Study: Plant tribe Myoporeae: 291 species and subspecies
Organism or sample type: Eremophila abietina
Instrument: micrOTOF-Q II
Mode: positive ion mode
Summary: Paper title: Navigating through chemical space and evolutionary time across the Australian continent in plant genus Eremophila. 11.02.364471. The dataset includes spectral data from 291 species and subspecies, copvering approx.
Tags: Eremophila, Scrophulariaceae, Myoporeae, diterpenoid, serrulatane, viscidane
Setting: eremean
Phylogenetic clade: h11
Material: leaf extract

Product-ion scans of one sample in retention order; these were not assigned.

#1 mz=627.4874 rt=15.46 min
306.244:21
305.248:100
288.237:8
287.236:19
269.246:7
259.242:7
195.138:6
181.181:6
169.127:7
167.103:5
165.160:8
151.148:5
141.091:8
137.128:11
123.119:12
109.102:17
95.085:13
81.069:8

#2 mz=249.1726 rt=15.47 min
203.185:6
147.116:9
133.100:7
130.085:3
123.121:4
121.103:4
121.062:9
117.072:3
109.100:11
107.087:6
95.086:12
95.013:100
93.073:8
91.057:5
85.064:7
81.072:6
79.057:7
67.056:4

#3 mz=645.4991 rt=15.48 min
306.251:20
305.248:100
288.243:3
287.237:12
269.225:3
259.242:7
231.174:2
203.179:3
195.140:3
169.121:3
165.164:5
151.148:4
141.091:8
137.133:4
123.117:6
123.079:2
109.102:9
95.086:6

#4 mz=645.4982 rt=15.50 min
306.252:18
305.247:100
288.239:3
287.237:13
269.229:3
259.244:7
249.184:3
209.156:4
203.178:3
195.139:3
169.125:3
165.163:6
151.147:4
141.091:8
137.133:4
123.116:7
109.101:9
95.085:6

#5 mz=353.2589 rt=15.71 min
303.231:47
285.219:49
257.227:38
161.130:50
159.118:38
149.132:57
147.117:43
145.101:40
135.117:72
133.100:51
123.116:86
121.101:89
119.086:50
109.100:92
107.086:92
95.085:100
93.070:40
81.070:68

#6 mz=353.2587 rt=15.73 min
303.231:54
285.222:40
187.148:45
175.145:47
161.131:52
149.133:47
147.117:51
145.101:39
135.116:61
133.101:51
123.117:95
121.100:86
109.101:89
107.086:68
95.086:100
93.070:39
83.085:44
81.070:58

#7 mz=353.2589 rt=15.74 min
303.231:52
285.222:52
187.147:49
173.133:39
161.131:62
149.131:49
147.117:61
135.116:73
133.101:51
123.116:94
121.101:100
119.087:37
109.100:90
107.086:60
95.086:91
93.070:52
83.086:38
81.069:62

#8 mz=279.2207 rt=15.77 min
177.159:7
149.126:8
137.134:7
131.086:7
121.097:12
109.105:24
107.087:7
105.074:9
95.085:93
93.075:13
83.088:9
82.069:7
81.069:100
79.052:16
69.072:8
68.056:11
67.097:7
67.055:81

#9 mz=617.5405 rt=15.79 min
292.270:29
291.269:100
274.258:8
273.259:39
217.192:7
203.177:7
191.181:7
177.162:16
163.147:11
151.148:11
149.131:14
135.116:8
127.114:8
123.116:16
121.102:7
109.102:55
95.086:25
81.069:10

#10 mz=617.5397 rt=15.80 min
292.270:21
291.267:100
274.259:5
273.258:29
217.194:8
191.177:5
177.163:9
165.163:8
163.148:12
151.148:5
149.133:8
137.132:7
135.117:6
127.111:7
123.117:12
109.101:55
95.086:20
81.070:5

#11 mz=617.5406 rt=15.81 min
292.269:21
291.267:100
274.261:6
273.256:28
217.195:8
191.178:5
177.163:7
165.163:6
163.148:9
151.148:5
149.132:10
137.132:5
135.117:6
127.111:6
123.117:13
109.101:51
95.085:16
81.070:5

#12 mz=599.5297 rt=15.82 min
292.275:17
291.267:100
274.259:7
273.257:39
217.196:17
191.176:10
177.164:16
163.146:13
151.144:12
149.132:15
135.116:10
127.112:14
123.117:18
121.099:8
113.096:9
109.101:66
95.085:27
81.070:16

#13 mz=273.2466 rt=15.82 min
163.147:27
161.132:25
149.133:49
147.116:26
135.116:59
123.117:44
121.100:71
119.086:25
109.100:93
107.085:68
105.069:34
95.085:100
93.070:59
83.085:26
81.070:60
79.054:21
69.070:45
67.055:30

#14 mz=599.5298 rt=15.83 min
292.272:22
291.268:100
274.262:15
273.258:39
217.195:11
177.163:10
163.146:20
151.146:8
150.132:6
149.130:17
137.129:12
135.116:13
127.109:10
123.116:16
121.100:7
109.100:79
95.087:18
81.070:13

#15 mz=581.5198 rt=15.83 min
292.268:20
291.267:100
274.260:8
273.256:42
217.195:20
191.172:10
177.163:12
165.162:9
163.148:18
149.133:22
137.133:12
135.115:15
127.111:12
123.118:24
110.104:11
109.101:66
95.086:49
81.070:14

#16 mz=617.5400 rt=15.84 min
292.271:20
291.267:100
274.259:6
273.257:29
217.194:7
191.179:5
177.164:9
165.164:5
163.148:9
151.148:5
149.132:10
137.132:6
135.116:6
127.111:7
123.117:13
109.101:52
95.086:19
81.070:5

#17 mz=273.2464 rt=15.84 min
163.148:21
161.131:25
149.133:33
147.116:29
135.118:51
133.101:21
123.116:28
121.101:55
109.100:68
107.085:60
105.070:24
95.085:100
93.070:62
83.086:19
81.069:69
79.054:23
69.070:34
67.054:24

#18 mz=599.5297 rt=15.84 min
292.271:14
291.268:100
274.260:8
273.257:30
217.195:10
177.163:16
165.165:10
163.149:12
149.133:17
137.132:7
135.116:11
127.114:8
123.116:18
121.101:6
110.108:6
109.100:57
95.086:27
81.067:11

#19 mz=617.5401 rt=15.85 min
292.271:21
291.268:100
274.260:6
273.257:29
217.195:7
191.179:5
177.164:8
165.163:6
163.148:11
151.148:5
149.132:9
137.132:5
135.117:6
127.112:7
123.116:13
109.101:51
95.085:18
81.070:6

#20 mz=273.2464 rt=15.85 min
163.148:21
161.132:22
149.132:46
147.117:31
135.117:46
133.102:20
123.116:32
121.102:57
119.085:23
109.101:68
107.085:69
105.069:20
95.085:100
93.070:51
81.069:67
79.054:24
69.069:29
67.054:27

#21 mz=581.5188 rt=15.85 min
292.272:18
291.267:100
274.269:11
273.256:52
217.198:10
191.178:14
189.160:11
177.163:20
163.146:20
151.147:11
149.132:26
137.130:16
135.121:9
127.110:12
123.117:25
109.101:88
95.084:39
81.070:15

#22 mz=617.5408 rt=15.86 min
292.271:21
291.267:100
274.260:6
273.257:31
217.195:7
191.178:5
177.163:8
165.163:6
163.148:11
151.148:5
149.132:10
137.132:5
135.116:6
127.112:7
123.117:12
109.101:53
95.085:20
81.069:6

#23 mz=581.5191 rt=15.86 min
292.272:26
291.267:100
274.256:12
273.258:44
217.194:19
191.178:13
177.162:23
165.164:13
163.147:21
149.135:21
137.134:17
135.114:14
127.110:18
123.117:25
110.104:14
109.102:98
95.085:57
81.069:23

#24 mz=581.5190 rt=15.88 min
292.268:18
291.267:100
274.262:11
273.257:44
217.199:10
191.179:11
177.164:15
165.165:10
163.149:19
149.133:19
137.131:13
135.117:13
127.110:11
123.117:25
121.100:12
109.101:91
95.085:36
81.070:16

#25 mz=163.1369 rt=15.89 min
121.100:23
119.087:9
117.070:6
109.104:14
108.089:12
107.086:65
106.084:6
105.069:29
95.086:39
94.121:6
93.069:74
91.055:42
82.070:9
81.069:52
79.054:100
77.038:22
69.070:14
67.054:46

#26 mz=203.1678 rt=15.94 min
161.133:16
148.123:17
147.115:72
145.102:10
133.101:38
131.087:15
120.086:10
119.085:64
109.100:30
107.086:19
105.070:100
95.085:35
93.070:37
91.054:53
81.070:38
79.054:16
77.036:10
67.054:19

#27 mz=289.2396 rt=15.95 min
163.149:9
149.133:17
147.116:7
137.132:8
135.118:20
133.101:7
123.116:28
121.101:29
109.101:100
107.085:33
97.101:8
95.085:81
93.070:24
83.085:13
81.069:58
79.054:11
69.070:17
67.054:20

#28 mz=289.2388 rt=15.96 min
163.148:8
149.133:15
147.116:7
137.133:7
135.117:19
123.117:25
121.101:27
109.101:100
107.086:29
105.069:8
97.102:6
95.085:83
93.070:23
83.084:15
81.070:58
79.055:14
69.070:20
67.054:18

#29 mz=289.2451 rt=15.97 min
163.147:9
161.133:8
149.132:19
147.116:9
135.117:21
123.116:24
121.101:26
109.101:100
107.085:30
105.071:8
97.101:9
95.085:83
93.070:25
83.085:15
81.069:60
79.055:13
69.070:17
67.054:19

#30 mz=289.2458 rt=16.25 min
161.127:11
151.147:10
149.135:19
147.115:14
137.135:11
135.116:22
123.116:41
121.101:25
111.118:10
109.099:100
107.086:34
105.070:13
95.086:66
93.072:33
83.083:15
81.069:50
69.070:17
67.054:21
